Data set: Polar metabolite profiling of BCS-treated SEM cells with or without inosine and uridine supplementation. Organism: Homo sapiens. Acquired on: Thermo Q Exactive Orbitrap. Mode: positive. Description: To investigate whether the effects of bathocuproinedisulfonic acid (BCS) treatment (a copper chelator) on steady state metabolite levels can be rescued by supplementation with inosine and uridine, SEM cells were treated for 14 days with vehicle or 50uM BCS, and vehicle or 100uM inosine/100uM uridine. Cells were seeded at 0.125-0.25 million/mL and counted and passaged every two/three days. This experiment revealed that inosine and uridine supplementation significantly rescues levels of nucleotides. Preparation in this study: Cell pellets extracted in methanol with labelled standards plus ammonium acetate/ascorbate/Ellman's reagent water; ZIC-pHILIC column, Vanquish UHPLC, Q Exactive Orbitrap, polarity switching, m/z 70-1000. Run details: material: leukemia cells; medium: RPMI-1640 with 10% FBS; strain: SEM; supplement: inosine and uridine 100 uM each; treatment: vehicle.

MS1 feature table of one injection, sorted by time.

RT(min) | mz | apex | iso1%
2.04 | 721.592 | 5.1e5 | -
2.04 | 840.642 | 4.6e5 | -
2.04 | 956.561 | 4.6e5 | -
2.04 | 448.319 | 4.1e5 | -
2.04 | 516.208 | 3.8e5 | -
2.04 | 368.264 | 3.4e5 | -
2.06 | 798.598 | 5.7e5 | -
2.06 | 538.520 | 5.2e5 | -
2.06 | 771.607 | 5.1e5 | -
2.06 | 654.441 | 4.9e5 | -
2.06 | 502.041 | 4.8e5 | -
2.06 | 799.637 | 4.3e5 | -
2.06 | 708.542 | 4.1e5 | -
2.06 | 115.075 | 3.6e5 | -
2.08 | 422.262 | 6.8e5 | -
2.08 | 254.211 | 6.0e5 | -
2.08 | 345.274 | 5.8e5 | -
2.08 | 828.517 | 5.5e5 | -
2.08 | 771.569 | 5.0e5 | -
2.08 | 872.992 | 4.5e5 | -
2.08 | 401.763 | 4.5e5 | -
2.08 | 74.711 | 3.9e5 | -
2.10 | 754.568 | 5.1e5 | -
2.10 | 849.014 | 4.9e5 | -
2.10 | 72.265 | 3.7e5 | -
2.12 | 426.306 | 5.7e5 | -
2.12 | 370.279 | 5.1e5 | -
2.12 | 378.236 | 4.1e5 | -
2.14 | 454.284 | 5.8e5 | -
2.14 | 272.222 | 4.5e5 | -
2.14 | 601.372 | 4.4e5 | -
2.16 | 227.164 | 4.6e5 | -
2.18 | 848.512 | 5.7e5 | -
2.18 | 333.207 | 5.0e5 | -
2.18 | 531.325 | 4.8e5 | -
2.18 | 332.149 | 4.5e5 | -
2.18 | 277.200 | 4.3e5 | -
2.19 | 586.697 | 6.5e5 | -
2.19 | 371.326 | 6.2e5 | -
2.19 | 335.222 | 5.1e5 | -
2.19 | 209.154 | 4.3e5 | -
2.19 | 76.933 | 4.1e5 | -
2.19 | 367.268 | 4.1e5 | -
2.21 | 607.874 | 6.8e5 | -
2.21 | 445.288 | 4.4e5 | -
2.21 | 166.159 | 4.3e5 | -
2.21 | 72.041 | 4.2e5 | -
2.21 | 163.148 | 4.2e5 | -
2.23 | 98.071 | 7.0e5 | -
2.25 | 295.211 | 6.7e5 | -
2.25 | 348.105 | 5.3e5 | -
2.25 | 255.185 | 4.7e5 | -
2.25 | 369.221 | 4.1e5 | -
2.25 | 118.065 | 3.9e5 | -
2.25 | 192.138 | 3.9e5 | -
2.25 | 239.128 | 3.7e5 | -
2.25 | 225.148 | 3.2e5 | -
2.25 | 119.085 | 2.8e5 | -
2.27 | 243.099 | 6.2e5 | -
2.27 | 163.133 | 6.1e5 | -
2.27 | 228.159 | 3.9e5 | -
2.27 | 452.278 | 3.9e5 | -
2.27 | 780.588 | 3.4e5 | -
2.27 | 341.049 | 3.4e5 | -
2.29 | 260.185 | 7.0e5 | -
2.29 | 212.201 | 6.4e5 | -
2.29 | 193.159 | 5.1e5 | -
2.29 | 170.154 | 5.0e5 | -
2.29 | 201.160 | 4.8e5 | -
2.29 | 237.169 | 4.7e5 | -
2.29 | 411.222 | 4.4e5 | -
2.29 | 239.139 | 4.3e5 | -
2.29 | 402.233 | 4.2e5 | -
2.29 | 460.203 | 3.9e5 | -
2.29 | 181.159 | 3.6e5 | -
2.29 | 538.520 | 3.4e5 | -
2.31 | 219.057 | 5.8e5 | -
2.31 | 371.227 | 5.5e5 | -
2.31 | 384.222 | 5.3e5 | -
2.31 | 211.169 | 4.8e5 | -
2.31 | 323.083 | 4.5e5 | -
2.31 | 172.133 | 3.8e5 | -
2.31 | 177.127 | 2.7e5 | -
2.31 | 793.592 | 2.7e5 | -
2.33 | 358.207 | 4.2e5 | -
2.33 | 367.196 | 4.1e5 | -
2.33 | 453.041 | 3.3e5 | -
2.35 | 605.549 | 2.9e5 | -
2.35 | 799.637 | 2.8e5 | -
2.37 | 193.144 | 5.7e5 | -
2.37 | 882.604 | 3.9e5 | -
2.37 | 798.598 | 3.4e5 | -
2.37 | 202.144 | 3.2e5 | -
2.37 | 224.164 | 3.0e5 | -
2.41 | 705.525 | 3.1e5 | -
2.41 | 771.569 | 2.9e5 | -
2.41 | 625.395 | 2.7e5 | -
2.41 | 192.059 | 2.5e5 | -
2.42 | 762.526 | 2.9e5 | -
2.42 | 767.575 | 2.6e5 | -
2.42 | 150.027 | 2.4e5 | -
2.44 | 330.336 | 3.9e5 | -
2.44 | 135.102 | 3.4e5 | -
2.44 | 457.304 | 3.1e5 | -
2.44 | 872.993 | 3.0e5 | -
2.46 | 358.367 | 6.7e5 | -
2.46 | 315.227 | 5.6e5 | -
2.46 | 854.569 | 3.5e5 | -
2.46 | 661.423 | 3.3e5 | -
2.46 | 730.573 | 2.9e5 | -
2.46 | 638.571 | 2.7e5 | -
2.46 | 840.572 | 2.5e5 | -
2.48 | 238.082 | 5.7e5 | -
2.48 | 256.102 | 5.3e5 | -
2.48 | 169.086 | 3.2e5 | -
2.48 | 273.129 | 3.2e5 | -
2.48 | 448.987 | 3.0e5 | -
2.50 | 151.087 | 4.4e5 | -
2.50 | 426.013 | 3.7e5 | -
2.50 | 123.080 | 3.0e5 | -
2.50 | 299.161 | 2.4e5 | -
2.50 | 557.680 | 2.4e5 | -
2.50 | 181.159 | 2.2e5 | -
2.52 | 87.399 | 7.0e5 | -
2.52 | 192.160 | 5.9e5 | -
2.52 | 133.086 | 3.5e5 | -
2.52 | 194.081 | 3.4e5 | -
2.52 | 212.149 | 3.1e5 | -
2.52 | 196.097 | 2.9e5 | -
2.52 | 155.107 | 2.4e5 | -
2.52 | 793.556 | 2.2e5 | -
2.54 | 325.102 | 3.3e5 | -
2.54 | 719.540 | 2.8e5 | -
2.54 | 331.002 | 2.1e5 | -
2.56 | 314.181 | 4.9e5 | -
2.56 | 270.103 | 4.0e5 | -
2.56 | 150.128 | 2.8e5 | -
2.56 | 177.112 | 2.6e5 | -
2.58 | 253.128 | 4.8e5 | -
2.58 | 444.379 | 3.3e5 | -
2.58 | 487.801 | 2.7e5 | -
2.58 | 586.362 | 2.6e5 | -
2.58 | 345.274 | 2.5e5 | -
2.58 | 91.054 | 2.4e5 | -
2.60 | 417.020 | 6.6e5 | -
2.60 | 121.076 | 4.6e5 | -
2.60 | 259.201 | 4.2e5 | -
2.60 | 156.138 | 3.9e5 | -
2.60 | 125.096 | 3.7e5 | -
2.60 | 390.732 | 3.3e5 | -
2.60 | 192.138 | 2.5e5 | -
2.60 | 282.279 | 2.4e5 | -
2.60 | 336.109 | 2.4e5 | -
2.60 | 629.886 | 2.1e5 | -
2.62 | 270.154 | 2.9e5 | -
2.62 | 152.107 | 2.6e5 | -
2.62 | 227.164 | 2.1e5 | -
2.62 | 102.091 | 2.0e5 | -
2.64 | 149.071 | 5.1e5 | -
2.64 | 346.706 | 3.0e5 | -
2.64 | 793.591 | 2.7e5 | -
2.64 | 310.110 | 2.4e5 | -
2.64 | 348.105 | 1.8e5 | -
2.64 | 236.139 | 1.7e5 | -
2.65 | 181.026 | 4.1e5 | -
2.65 | 239.128 | 3.0e5 | -
2.65 | 335.222 | 2.1e5 | -
2.67 | 87.399 | 5.0e5 | -
2.67 | 124.112 | 3.7e5 | -
2.67 | 130.086 | 3.6e5 | -
2.67 | 783.475 | 2.7e5 | -
2.67 | 543.005 | 2.4e5 | -
2.67 | 180.102 | 1.7e5 | -
2.69 | 89.060 | 3.8e5 | -
2.69 | 136.112 | 2.8e5 | -
2.69 | 266.172 | 2.2e5 | -
2.69 | 144.066 | 2.1e5 | -
2.69 | 172.097 | 2.1e5 | -
2.69 | 201.160 | 2.0e5 | -
2.69 | 357.087 | 2.0e5 | -
2.69 | 171.102 | 1.6e5 | -
2.71 | 168.123 | 6.2e5 | -
2.71 | 205.086 | 5.0e5 | -
2.71 | 138.091 | 3.2e5 | -
2.71 | 312.114 | 2.0e5 | -
2.71 | 247.088 | 1.9e5 | -
2.71 | 801.618 | 1.6e5 | -
2.73 | 206.139 | 3.8e5 | -
2.73 | 420.319 | 1.7e5 | -
2.75 | 177.127 | 2.0e5 | -
2.75 | 178.159 | 1.9e5 | -
2.75 | 316.267 | 1.9e5 | -
2.75 | 110.024 | 1.7e5 | -
2.75 | 214.144 | 1.7e5 | -
2.75 | 244.154 | 1.5e5 | -
2.77 | 100.076 | 2.2e5 | -
2.77 | 298.096 | 2.2e5 | -
2.77 | 172.141 | 1.6e5 | -
2.79 | 355.063 | 4.9e5 | -
2.79 | 85.076 | 3.2e5 | -
